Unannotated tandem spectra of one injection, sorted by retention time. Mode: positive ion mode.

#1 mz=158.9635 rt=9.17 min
above 50% of base peak at m/z 90.975.
below 10% at m/z 132.993.

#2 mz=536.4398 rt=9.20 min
above 50% of base peak at m/z 536.435	444.375.
10-50% at m/z 533.399	445.381	352.805	334.264	311.294	282.278	157.101	93.067.

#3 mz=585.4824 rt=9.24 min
above 50% of base peak at m/z 585.485.
10-50% at m/z 582.870.
below 10% at m/z 583.884	582.366	582.313	302.829	248.863	107.959	99.121	80.946.

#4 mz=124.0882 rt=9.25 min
above 50% of base peak at m/z 124.087.
below 10% at m/z 115.965	84.043	83.057	81.895	79.056.

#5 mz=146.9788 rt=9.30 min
above 50% of base peak at m/z 123.964.
10-50% at m/z 146.981	121.966.
below 10% at m/z 133.961	133.941.

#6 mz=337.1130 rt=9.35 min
above 50% of base peak at m/z 335.177	185.182	107.087.
10-50% at m/z 207.989	204.061	203.994	200.955	198.957	184.130	81.069.

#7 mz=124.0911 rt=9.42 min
above 50% of base peak at m/z 83.059.
10-50% at m/z 84.043.

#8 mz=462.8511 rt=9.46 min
above 50% of base peak at m/z 226.951	158.964.
10-50% at m/z 90.976.
below 10% at m/z 461.273	422.332	284.811	252.875	226.878	198.953	191.914.

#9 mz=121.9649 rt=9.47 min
above 50% of base peak at m/z 121.967.
10-50% at m/z 106.064	82.065.

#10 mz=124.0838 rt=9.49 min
above 50% of base peak at m/z 124.086.
below 10% at m/z 107.059	83.059	76.943.

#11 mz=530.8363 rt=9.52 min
above 50% of base peak at m/z 226.951.
10-50% at m/z 158.962.
below 10% at m/z 528.978	420.653	364.842	339.163	239.181	202.926	174.965	90.977.

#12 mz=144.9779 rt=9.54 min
above 50% of base peak at m/z 121.965.
10-50% at m/z 144.981	123.966.
below 10% at m/z 131.960.

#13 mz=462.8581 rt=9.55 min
above 50% of base peak at m/z 226.951.
10-50% at m/z 158.964	90.976.
below 10% at m/z 422.971	375.188	360.892	352.800	327.156	326.891	133.980.

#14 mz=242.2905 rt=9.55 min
above 50% of base peak at m/z 228.901	199.101	182.072	174.118	172.966	158.963	86.103.

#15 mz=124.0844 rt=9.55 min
above 50% of base peak at m/z 124.087.
below 10% at m/z 107.060	105.952	83.058.

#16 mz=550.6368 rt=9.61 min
above 50% of base peak at m/z 298.352.
10-50% at m/z 499.012	469.008	449.214	299.360	249.011	216.922	184.888	121.065	107.966.

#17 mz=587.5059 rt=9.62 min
above 50% of base peak at m/z 587.502.
10-50% at m/z 584.553	420.876	352.893	254.946	248.869	226.963	216.921	216.893	132.989.

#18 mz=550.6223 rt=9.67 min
above 50% of base peak at m/z 550.629.
10-50% at m/z 298.348.
below 10% at m/z 548.547	426.918	277.028	266.976	216.924	158.961	157.998	140.067.

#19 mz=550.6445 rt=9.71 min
above 50% of base peak at m/z 298.349.
10-50% at m/z 547.416	414.930	326.874	299.353	256.964	243.940	223.923	218.923	158.964.

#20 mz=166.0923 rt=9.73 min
above 50% of base peak at m/z 124.087.
10-50% at m/z 148.085	125.077.
below 10% at m/z 150.101	107.048	83.059	81.041.

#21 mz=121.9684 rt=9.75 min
above 50% of base peak at m/z 121.965.
10-50% at m/z 105.065.

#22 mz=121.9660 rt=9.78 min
above 50% of base peak at m/z 121.966.
below 10% at m/z 83.053.

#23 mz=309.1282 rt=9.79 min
above 50% of base peak at m/z 309.133.
10-50% at m/z 307.237.
below 10% at m/z 263.243	246.230	245.087	240.958	201.018	123.079	90.975	82.938.

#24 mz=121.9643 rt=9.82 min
above 50% of base peak at m/z 121.965.
below 10% at m/z 80.940.

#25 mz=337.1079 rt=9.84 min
above 50% of base peak at m/z 337.104.
10-50% at m/z 90.976.
below 10% at m/z 335.215	335.160	278.147	269.074	254.993	158.962	135.008	132.989.

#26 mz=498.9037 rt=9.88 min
above 50% of base peak at m/z 226.952	158.963	90.975.
10-50% at m/z 497.260	362.922.
below 10% at m/z 480.967	433.010	427.180	363.937	101.073.

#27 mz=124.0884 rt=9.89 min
above 50% of base peak at m/z 124.086.
below 10% at m/z 121.965	83.060.

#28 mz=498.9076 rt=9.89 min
above 50% of base peak at m/z 226.952.
10-50% at m/z 362.916	216.936	158.962	90.978.
below 10% at m/z 384.392	367.178	316.967	226.905	160.966.

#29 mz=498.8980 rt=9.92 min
above 50% of base peak at m/z 226.951.
10-50% at m/z 429.139	158.960	90.975.
below 10% at m/z 460.995	456.974	429.178	362.930	320.862	294.960.

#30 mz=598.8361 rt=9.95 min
above 50% of base peak at m/z 226.952.
10-50% at m/z 362.927	294.940	256.958	227.954	158.964	90.977.
below 10% at m/z 432.987	418.783	251.113.

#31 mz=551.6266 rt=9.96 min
above 50% of base peak at m/z 551.630.
below 10% at m/z 549.752	549.611	549.515	549.487	466.014	350.805	300.359	298.335	287.185.

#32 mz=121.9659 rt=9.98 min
above 50% of base peak at m/z 121.966.
10-50% at m/z 85.929	82.065	80.935.

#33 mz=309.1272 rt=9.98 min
above 50% of base peak at m/z 309.126.
below 10% at m/z 307.229	270.740	242.939	241.997	157.095	140.980	80.947.

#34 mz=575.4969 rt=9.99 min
above 50% of base peak at m/z 575.498.
10-50% at m/z 573.364	200.951.
below 10% at m/z 573.505	527.341	404.961	368.986	336.923	335.250	158.948.

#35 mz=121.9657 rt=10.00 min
above 50% of base peak at m/z 121.965.
10-50% at m/z 80.948.
below 10% at m/z 103.955	98.948.

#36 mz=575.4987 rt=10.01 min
above 50% of base peak at m/z 575.502.
10-50% at m/z 573.499	336.940	226.949.
below 10% at m/z 572.841	268.939	200.946	158.963	132.989	82.942.

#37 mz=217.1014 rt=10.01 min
above 50% of base peak at m/z 90.977	80.947.
10-50% at m/z 157.024	82.945.

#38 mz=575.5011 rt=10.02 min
above 50% of base peak at m/z 575.495.
10-50% at m/z 226.949	200.950.
below 10% at m/z 573.357	573.317	336.931	224.978	216.907	171.001	97.100.

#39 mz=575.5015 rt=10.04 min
above 50% of base peak at m/z 575.501.
10-50% at m/z 336.923.
below 10% at m/z 573.495	573.369	493.145	460.856	458.932	341.022	306.004	268.966.

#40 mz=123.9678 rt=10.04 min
above 50% of base peak at m/z 123.965.
10-50% at m/z 83.060.
below 10% at m/z 121.966	84.062	84.031.

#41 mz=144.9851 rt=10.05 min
above 50% of base peak at m/z 121.966.
10-50% at m/z 131.962.
below 10% at m/z 123.964.

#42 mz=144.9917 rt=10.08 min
above 50% of base peak at m/z 121.966.
10-50% at m/z 131.961.
below 10% at m/z 123.962.

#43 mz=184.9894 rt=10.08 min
above 50% of base peak at m/z 117.981.
10-50% at m/z 179.979	161.970	144.969	143.960	139.988	134.961	119.974	114.956.
below 10% at m/z 99.972.

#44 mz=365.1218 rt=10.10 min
above 50% of base peak at m/z 226.953	90.976.
10-50% at m/z 163.073	158.964.
below 10% at m/z 363.120	295.011	232.087	231.052	226.877	138.102.

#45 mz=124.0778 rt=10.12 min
above 50% of base peak at m/z 83.052	83.034.

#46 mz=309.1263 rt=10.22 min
above 50% of base peak at m/z 258.960	251.120	172.983	158.964.
10-50% at m/z 307.200	241.980	216.898	151.052	107.965	90.975.

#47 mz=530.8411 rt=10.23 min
above 50% of base peak at m/z 226.952.
10-50% at m/z 158.966	90.974.
below 10% at m/z 362.922	336.941	330.017	258.993	227.958	226.924	135.003.

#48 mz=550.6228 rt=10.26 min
above 50% of base peak at m/z 550.629.
10-50% at m/z 298.351.
below 10% at m/z 548.382	299.362	296.335	252.838	221.125	155.961	148.016	135.109.

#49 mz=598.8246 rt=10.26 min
above 50% of base peak at m/z 226.951.
10-50% at m/z 484.911	430.910	362.929	294.946	195.963	158.965	90.974.
below 10% at m/z 160.968	133.978.

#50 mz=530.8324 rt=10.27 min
above 50% of base peak at m/z 226.951.
10-50% at m/z 362.927	158.962	90.975.
below 10% at m/z 507.852	494.334	465.007	381.072	258.974	227.949.

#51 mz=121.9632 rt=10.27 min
above 50% of base peak at m/z 121.967.
below 10% at m/z 108.068.

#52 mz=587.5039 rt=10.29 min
above 50% of base peak at m/z 587.496.
10-50% at m/z 384.967	380.981	351.157	294.947	226.951	216.922	158.964	87.978	87.962.

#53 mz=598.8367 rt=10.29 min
above 50% of base peak at m/z 226.952.
10-50% at m/z 596.602	430.924	362.927	294.942	158.961	90.974.
below 10% at m/z 533.014	396.934	393.851.

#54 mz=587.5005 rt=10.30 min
above 50% of base peak at m/z 587.501.
10-50% at m/z 226.964	216.922	90.975.
below 10% at m/z 518.987	383.447	352.889	352.814	279.222	217.016.

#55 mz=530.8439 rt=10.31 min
above 50% of base peak at m/z 226.952.
10-50% at m/z 158.964	90.974.
below 10% at m/z 517.470	460.988	422.972	362.928	327.057	320.938	200.951.

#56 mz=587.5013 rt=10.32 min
above 50% of base peak at m/z 587.504.
10-50% at m/z 226.951	216.923.
below 10% at m/z 584.390	583.867	426.983	413.184	386.941	206.136	90.976.

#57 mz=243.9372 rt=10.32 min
above 50% of base peak at m/z 242.284.
10-50% at m/z 107.967.
below 10% at m/z 242.239	184.989	175.958	163.147	125.976	90.976	85.101.

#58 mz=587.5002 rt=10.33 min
above 50% of base peak at m/z 587.499.
below 10% at m/z 585.876	584.540	571.513	352.897	321.868	286.986	284.911	256.973	174.962.

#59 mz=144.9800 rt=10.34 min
above 50% of base peak at m/z 121.966.
10-50% at m/z 144.983	131.962.
below 10% at m/z 123.965.

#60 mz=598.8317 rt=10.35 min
above 50% of base peak at m/z 362.923	226.951	158.968	90.976.
10-50% at m/z 596.590	596.284	430.917	361.202	226.887	195.972.

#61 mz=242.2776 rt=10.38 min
above 50% of base peak at m/z 85.102.
10-50% at m/z 172.980	124.089	106.951	99.119	90.974.

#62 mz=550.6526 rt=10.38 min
above 50% of base peak at m/z 298.348	243.939.
10-50% at m/z 489.274	465.996	435.080	299.348	297.329	296.335	216.920	107.964.

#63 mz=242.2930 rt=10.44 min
above 50% of base peak at m/z 186.099	107.965	90.974	85.100.
10-50% at m/z 99.117.

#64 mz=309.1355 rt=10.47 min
above 50% of base peak at m/z 270.279	269.297	268.297	243.943	241.040	223.092	172.981	158.963	107.969.
10-50% at m/z 249.170.

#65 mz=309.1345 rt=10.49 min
above 50% of base peak at m/z 309.132.
10-50% at m/z 307.183	172.980	158.967.
below 10% at m/z 307.125	268.118	241.044	162.102	136.118	107.967.

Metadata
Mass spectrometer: impact
Method: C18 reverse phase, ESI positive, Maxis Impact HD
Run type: blank
Title: Malawi Legume Study
Repository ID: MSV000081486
